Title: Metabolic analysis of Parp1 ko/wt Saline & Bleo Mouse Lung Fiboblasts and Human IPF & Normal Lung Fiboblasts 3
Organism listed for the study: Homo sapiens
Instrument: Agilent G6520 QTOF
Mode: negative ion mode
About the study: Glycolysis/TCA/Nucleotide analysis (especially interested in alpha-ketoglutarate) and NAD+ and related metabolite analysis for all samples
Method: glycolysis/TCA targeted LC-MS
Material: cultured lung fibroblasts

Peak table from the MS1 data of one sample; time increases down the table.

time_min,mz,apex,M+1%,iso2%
2.25,585.336,6.7e2,-,-
2.25,412.341,6.1e2,-,-
2.25,151.004,6.1e2,-,-
2.25,858.988,5.5e2,-,-
2.25,115.040,5.5e2,-,-
2.25,308.294,5.4e2,-,-
2.25,118.968,5.1e2,-,-
2.25,398.324,4.9e2,-,-
2.27,316.075,1.0e3,-,-
2.27,428.347,9.6e2,-,-
2.29,347.009,7.6e2,-,-
2.29,354.858,5.7e2,-,-
2.29,278.147,5.3e2,-,-
2.29,1010.024,4.9e2,-,-
2.32,174.991,8.7e2,-,-
2.32,150.010,6.5e2,-,-
2.32,235.177,5.7e2,-,-
2.32,265.006,5.2e2,-,-
2.34,340.991,6.8e2,-,-
2.39,394.280,8.6e2,-,-
2.39,151.049,7.7e2,-,-
2.40,395.272,1.0e3,-,-
2.40,183.005,9.8e2,-,-
2.40,703.559,9.4e2,-,-
2.40,374.300,8.4e2,-,-
2.40,117.016,5.6e2,-,-
2.42,659.537,6.9e2,-,-
2.42,865.999,5.2e2,-,-
2.44,388.826,1.0e3,-,-
2.44,422.793,9.0e2,-,-
2.44,257.129,8.5e2,-,-
2.44,392.827,7.8e2,-,-
2.44,405.308,5.5e2,-,-
2.45,603.958,1.0e3,-,-
2.45,305.246,8.1e2,-,-
2.45,709.940,7.4e2,-,-
2.45,1005.007,6.0e2,-,-
2.45,187.097,5.1e2,-,-
2.47,840.002,9.3e2,-,-
2.47,481.963,8.5e2,-,-
2.47,503.963,7.4e2,-,-
2.47,158.082,6.1e2,-,-
2.47,282.953,5.9e2,-,-
2.47,134.976,5.6e2,-,-
2.49,984.993,6.8e2,-,-
2.49,882.997,6.5e2,-,-
2.50,424.788,1.0e3,-,-
2.50,92.928,9.0e2,-,-
2.50,248.040,8.9e2,-,-
2.50,426.788,8.4e2,-,-
2.50,1010.015,6.5e2,-,-
2.50,394.828,6.3e2,-,-
2.50,471.335,4.9e2,-,-
2.52,340.240,1.0e3,-,-
2.52,303.232,9.3e2,-,-
2.52,962.989,5.0e2,-,-
2.54,197.059,7.5e2,-,-
2.54,942.004,7.3e2,-,-
2.54,114.931,7.2e2,-,-
2.54,120.137,5.4e2,-,-
2.54,1015.980,5.3e2,-,-
2.54,420.291,5.2e2,-,-
2.54,952.019,5.2e2,-,-
2.55,449.097,1.1e3,-,-
2.55,221.151,1.0e3,-,-
2.55,311.167,8.4e2,-,-
2.55,766.526,5.6e2,-,-
2.57,362.290,9.4e2,-,-
2.57,240.059,9.4e2,-,-
2.57,183.004,9.0e2,-,-
2.57,234.157,8.8e2,-,-
2.57,426.355,8.3e2,-,-
2.57,249.160,8.2e2,-,-
2.57,390.263,7.6e2,-,-
2.57,195.029,6.9e2,-,-
2.57,582.957,6.1e2,-,-
2.59,297.046,8.1e2,-,-
2.59,269.244,7.7e2,-,-
2.60,1036.064,6.3e2,-,-
2.60,692.972,5.5e2,-,-
2.62,924.047,5.4e2,-,-
2.63,153.867,5.4e2,-,-
2.65,417.320,8.2e2,-,-
2.65,195.905,5.0e2,-,-
2.67,340.989,8.1e2,-,-
2.67,185.153,4.8e2,-,-
2.68,388.821,6.3e2,-,-
2.68,437.300,5.6e2,-,-
2.68,142.021,5.1e2,-,-
2.70,908.044,1.1e3,-,-
2.70,150.936,9.9e2,-,-
2.72,174.990,8.2e2,-,-
2.72,199.806,5.2e2,-,-
2.72,249.975,5.0e2,-,-
2.73,245.040,7.1e2,-,-
2.73,280.969,5.6e2,-,-
2.75,195.810,7.1e2,-,-
2.75,189.008,5.0e2,-,-
2.77,271.155,5.3e2,-,-
2.78,1034.991,9.5e2,-,-
2.78,347.009,8.4e2,-,-
2.78,969.001,6.2e2,-,-
2.80,262.062,7.1e2,-,-
2.82,151.051,7.0e2,-,-
2.82,269.248,6.6e2,-,-
2.83,1031.016,1.1e3,-,-
2.83,258.918,9.5e2,-,-
2.83,208.934,9.3e2,-,-
2.83,1176.234,8.6e2,-,-
2.83,305.248,8.5e2,-,-
2.83,265.146,8.0e2,-,-
2.83,197.806,7.3e2,-,-
2.83,387.017,5.0e2,-,-
2.85,142.019,6.4e2,-,-
2.85,606.996,5.0e2,-,-
2.87,177.037,7.2e2,-,-
2.87,250.037,5.1e2,-,-
2.88,286.104,6.0e2,-,-
2.90,411.107,9.7e2,-,-
2.90,274.053,7.4e2,-,-
2.90,329.092,5.5e2,-,-
2.92,982.294,5.1e2,-,-
2.92,325.185,5.0e2,-,-
2.92,365.027,4.9e2,-,-
2.93,962.995,6.6e2,-,-
2.93,380.989,6.2e2,-,-
2.93,176.896,5.0e2,-,-
2.95,199.802,5.9e2,-,-
2.97,299.002,1.0e3,-,-
2.97,116.073,5.8e2,-,-
2.97,756.984,4.9e2,-,-
2.98,724.488,5.3e2,-,-
3.00,210.931,7.0e2,-,-
3.00,195.029,5.2e2,-,-
3.02,142.021,6.8e2,-,-
3.02,265.145,6.8e2,-,-
3.02,138.019,6.8e2,-,-
3.02,984.985,5.3e2,-,-
3.03,435.084,7.1e2,-,-
3.05,250.041,6.8e2,-,-
3.05,262.062,5.8e2,-,-
3.05,411.102,5.8e2,-,-
3.05,983.248,5.0e2,-,-
3.07,1007.990,9.9e2,-,-
3.08,209.064,1.0e3,-,-
3.08,305.076,6.6e2,-,-
3.10,347.009,9.6e2,-,-
3.10,225.080,6.4e2,-,-
3.10,1036.061,5.8e2,-,-
3.10,195.034,5.8e2,-,-
3.10,286.099,5.5e2,-,-
3.13,469.944,7.3e2,-,-
3.13,303.231,6.7e2,-,-
3.13,840.006,5.4e2,-,-
3.15,757.977,8.3e2,-,-
3.15,113.020,7.0e2,-,-
3.15,969.004,6.4e2,-,-
3.15,265.149,5.9e2,-,-
3.15,1005.008,5.2e2,-,-
3.17,311.169,8.3e2,-,-
3.17,413.229,6.9e2,-,-
3.17,135.036,5.4e2,-,-
3.18,177.039,6.7e2,-,-
3.21,298.997,8.7e2,-,-
3.21,709.942,6.8e2,-,-
3.21,250.036,6.7e2,-,-
3.21,725.503,6.3e2,-,-
3.23,417.071,8.2e2,-,-
3.23,279.230,5.6e2,-,-
3.25,1176.241,7.5e2,-,-
3.25,211.064,5.2e2,-,-
3.26,181.008,7.4e2,-,-
3.28,181.003,5.8e2,-,-
3.28,142.022,5.5e2,-,-
3.30,387.016,5.9e2,-,-
3.35,174.989,7.8e2,-,-
3.35,725.514,6.7e2,-,-
3.35,868.002,5.2e2,-,-
3.36,999.015,9.2e2,-,-
3.36,303.228,7.2e2,-,-
3.36,481.961,7.2e2,-,-
3.36,250.040,6.7e2,-,-
3.36,177.036,6.4e2,-,-
3.36,449.096,5.3e2,-,-
3.43,347.005,5.9e2,-,-
3.45,345.088,1.0e3,-,-
3.45,199.169,8.4e2,-,-
3.45,286.101,6.4e2,-,-
3.45,249.974,5.3e2,-,-
3.46,271.159,5.4e2,-,-
3.48,151.052,7.9e2,-,-
3.48,215.031,7.0e2,-,-
3.48,225.077,6.5e2,-,-
3.50,329.087,6.3e2,-,-
3.50,195.811,5.4e2,-,-
3.53,316.062,8.2e2,-,-
3.53,417.067,8.0e2,-,-
3.53,969.002,5.8e2,-,-
3.55,117.015,5.2e2,-,-
3.56,208.932,1.0e3,-,-
3.56,298.998,9.4e2,-,-
3.56,339.197,9.3e2,-,-
3.56,276.050,6.0e2,-,-
3.56,258.986,5.9e2,-,-
3.56,118.969,5.3e2,-,-
3.56,340.997,5.1e2,-,-
3.58,250.038,7.0e2,-,-
3.58,158.080,5.9e2,-,-
3.58,724.490,5.2e2,-,-
3.61,197.807,6.6e2,-,-
3.61,142.020,6.2e2,-,-
3.63,329.093,5.9e2,-,-
3.63,757.969,5.6e2,-,-
3.65,269.246,9.2e2,-,-
3.65,449.098,6.1e2,-,-
3.65,367.355,5.1e2,-,-
3.66,195.034,6.9e2,-,-
3.66,151.052,6.8e2,-,-
3.66,303.234,5.4e2,-,-
3.68,299.002,8.0e2,-,-
3.68,357.935,5.5e2,-,-
3.71,274.049,1.0e3,-,-
3.71,177.040,9.4e2,-,-
3.73,347.086,5.1e2,-,-
3.75,298.996,8.3e2,-,-
3.76,174.990,8.0e2,-,-
3.76,709.937,5.5e2,-,-
3.78,152.931,9.1e2,-,-
3.78,242.173,8.1e2,-,-
3.78,262.061,7.6e2,-,-
3.78,1031.008,7.3e2,-,-
3.81,215.033,7.0e2,-,-
3.81,724.983,5.3e2,-,-
3.83,297.151,8.7e2,-,-
3.83,177.038,8.6e2,-,-
3.83,388.132,5.4e2,-,-
3.84,211.066,7.2e2,-,-
3.84,250.040,5.7e2,-,-
3.86,242.177,5.5e2,-,-
3.86,201.037,5.1e2,-,-
3.88,208.932,9.1e2,-,-
3.88,211.062,7.6e2,-,-
3.88,101.023,6.3e2,-,-
3.89,380.986,4.9e2,-,-
3.91,329.090,5.6e2,-,-
3.91,882.017,5.2e2,-,-
3.91,429.120,4.9e2,-,-
3.96,724.494,5.1e2,-,-
3.98,250.038,9.0e2,-,-
3.98,276.049,6.3e2,-,-
3.98,340.991,5.4e2,-,-
3.99,277.048,5.1e2,-,-
4.01,417.072,8.5e2,-,-
4.01,1036.064,5.4e2,-,-
4.03,345.011,6.5e2,-,-
4.03,423.088,6.2e2,-,-
4.03,593.977,5.8e2,-,-
4.03,210.931,5.8e2,-,-
4.03,195.811,4.9e2,-,-
4.04,345.086,8.9e2,-,-
4.04,242.174,8.3e2,-,-
4.04,481.962,7.2e2,-,-
4.06,726.516,4.8e2,-,-
4.08,246.048,1.0e3,-,-
4.08,435.081,9.0e2,-,-
4.08,994.024,8.4e2,-,-
4.08,316.061,7.7e2,-,-
4.08,201.038,6.4e2,-,-
4.08,303.229,6.3e2,-,-
4.09,249.973,7.8e2,-,-
4.11,181.005,5.3e2,-,-
4.11,909.057,4.9e2,-,-
4.13,840.007,5.2e2,-,-
4.13,882.022,5.0e2,-,-
4.14,183.004,9.0e2,-,-
4.14,593.972,6.4e2,-,-
4.14,135.043,6.1e2,-,-
4.16,277.143,1.1e3,-,-
4.16,509.351,8.2e2,-,-
4.16,724.480,6.8e2,-,-
4.16,242.217,5.8e2,-,-
4.18,365.263,7.6e2,-,-
4.19,495.334,8.2e2,-,-
4.19,321.238,8.0e2,-,-
4.19,250.037,7.2e2,-,-
4.19,113.023,6.9e2,-,-
4.19,423.093,5.8e2,-,-
4.21,174.991,1.1e3,-,-
4.21,780.021,8.9e2,-,-
4.23,225.078,8.0e2,-,-
4.23,210.930,7.2e2,-,-
4.23,195.810,7.1e2,-,-
4.23,293.177,6.5e2,-,-
4.23,1062.025,6.3e2,-,-
4.24,978.986,7.3e2,-,-
4.24,388.130,7.1e2,-,-
4.26,725.519,5.5e2,-,-
4.28,1036.057,5.7e2,-,-
4.29,347.089,6.8e2,-,-
4.29,197.808,6.1e2,-,-
4.29,265.145,5.5e2,-,-
4.31,305.014,9.0e2,-,-
4.31,724.484,6.1e2,-,-
4.31,994.037,5.3e2,-,-
4.31,449.100,4.9e2,-,-
4.33,435.086,7.4e2,-,-
4.33,152.932,7.1e2,-,-
4.33,423.090,6.3e2,-,-
4.33,135.040,6.1e2,-,-
4.33,692.975,4.9e2,-,-
4.34,311.168,8.3e2,-,-
4.34,130.087,7.3e2,-,-
4.34,330.916,5.0e2,-,-
4.36,305.247,8.8e2,-,-
4.36,1005.012,6.2e2,-,-
4.36,756.983,4.8e2,-,-
4.37,935.966,8.2e2,-,-
4.37,152.929,7.2e2,-,-
4.39,258.920,8.6e2,-,-
4.41,211.064,5.9e2,-,-
4.42,262.060,9.5e2,-,-
4.42,357.932,9.2e2,-,-
4.42,858.980,7.4e2,-,-
4.42,962.990,4.8e2,-,-
4.44,276.047,8.4e2,-,-
4.44,223.020,8.4e2,-,-
4.44,1006.977,6.3e2,-,-
4.46,299.001,8.7e2,-,-
4.46,271.085,7.4e2,-,-
4.46,192.957,5.7e2,-,-
4.46,388.816,5.6e2,-,-
4.47,305.020,9.5e2,-,-
4.47,469.945,6.6e2,-,-
4.49,968.997,7.1e2,-,-
4.51,242.174,7.9e2,-,-
4.51,380.982,6.3e2,-,-
4.51,195.032,6.1e2,-,-
4.52,305.248,7.6e2,-,-
4.52,725.507,6.1e2,-,-
4.56,177.039,9.6e2,-,-
4.56,158.082,5.4e2,-,-
4.56,138.018,5.1e2,-,-
4.57,246.053,5.3e2,-,-
4.59,387.017,5.3e2,-,-
4.59,437.106,5.3e2,-,-
4.61,999.015,6.8e2,-,-
4.61,450.100,5.2e2,-,-
4.62,250.038,8.5e2,-,-
4.62,152.931,8.2e2,-,-
4.62,757.981,7.8e2,-,-
4.62,293.178,6.2e2,-,-
4.62,279.230,5.3e2,-,-
4.64,197.806,7.1e2,-,-
4.64,330.920,5.1e2,-,-
4.66,113.021,9.5e2,-,-
4.66,223.020,8.9e2,-,-
4.66,1010.022,5.6e2,-,-
4.67,225.079,9.4e2,-,-
4.67,423.086,5.7e2,-,-
4.71,347.009,7.8e2,-,-
4.74,709.941,7.3e2,-,-
4.74,303.229,6.5e2,-,-
4.74,130.991,5.0e2,-,-
4.74,839.998,4.9e2,-,-
4.76,347.090,5.5e2,-,-
4.77,265.147,7.1e2,-,-
4.77,277.048,6.3e2,-,-
4.77,152.934,5.3e2,-,-
4.82,195.029,5.3e2,-,-
4.84,271.088,6.5e2,-,-
4.87,209.071,8.9e2,-,-
4.87,239.128,5.0e2,-,-
4.89,345.091,1.1e3,-,-
4.89,303.231,8.0e2,-,-
4.89,311.164,7.1e2,-,-
4.89,276.051,5.6e2,-,-
4.91,258.922,7.3e2,-,-
4.91,481.964,6.0e2,-,-
4.91,340.995,5.8e2,-,-
4.91,347.085,4.9e2,-,-
4.92,357.932,8.4e2,-,-
4.92,242.174,6.3e2,-,-
4.92,210.932,5.9e2,-,-
4.92,197.806,5.5e2,-,-
4.92,138.020,4.9e2,-,-
4.96,339.029,4.8e2,-,-
4.97,129.093,1.1e3,-,-
4.97,209.067,8.1e2,-,-
4.97,449.099,5.1e2,-,-
4.99,271.086,7.9e2,-,-
4.99,213.183,6.1e2,-,-
4.99,117.015,5.0e2,-,-
5.00,357.928,1.0e3,-,-
5.00,223.020,9.9e2,-,-
5.00,999.017,9.2e2,-,-
5.00,884.012,8.0e2,-,-
5.00,1034.986,7.8e2,-,-
5.00,960.996,7.7e2,-,-
5.00,469.948,7.6e2,-,-
5.00,593.978,7.4e2,-,-
